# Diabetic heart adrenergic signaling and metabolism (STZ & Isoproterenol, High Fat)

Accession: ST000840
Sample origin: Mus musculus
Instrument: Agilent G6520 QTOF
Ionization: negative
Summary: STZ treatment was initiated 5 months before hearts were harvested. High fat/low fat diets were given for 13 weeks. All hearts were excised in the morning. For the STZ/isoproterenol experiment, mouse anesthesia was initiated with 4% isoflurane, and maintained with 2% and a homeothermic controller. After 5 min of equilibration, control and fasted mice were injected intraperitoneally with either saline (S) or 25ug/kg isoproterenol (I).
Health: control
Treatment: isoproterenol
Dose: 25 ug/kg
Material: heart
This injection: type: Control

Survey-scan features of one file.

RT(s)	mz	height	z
418	391.272	8.8e2	-
418	289.048	8.1e2	-
419	795.505	3.1e3	-
419	887.588	1.4e3	-
420	814.511	1.0e3	1
421	878.560	2.8e3	-
422	253.205	1.5e3	-
422	465.144	1.2e3	-
422	769.504	9.9e2	-
422	646.282	9.1e2	-
422	693.423	8.9e2	-
423	771.491	4.3e3	1
423	292.059	1.2e3	-
423	341.160	9.4e2	-
423	256.081	8.9e2	-
423	806.501	8.4e2	-
424	698.461	2.1e3	1
424	202.039	1.7e3	-
424	129.084	1.3e3	-
424	208.054	1.1e3	-
425	285.086	2.7e3	-
425	241.204	7.9e2	-
425	145.078	4.2e3	-
425	730.458	1.2e3	-
425	170.997	1.0e3	-
425	164.062	9.0e2	-
426	93.029	1.7e3	-
426	757.523	1.5e3	-
426	465.132	1.0e3	-
427	697.456	3.3e3	-
427	211.070	2.2e3	-
427	175.082	1.6e3	-
427	163.030	8.6e2	-
428	289.042	1.0e3	-
429	853.547	1.8e3	-
429	879.565	1.8e3	-
429	498.271	1.0e3	-
430	181.060	3.1e3	-
430	238.014	1.7e3	-
430	271.087	1.3e3	-
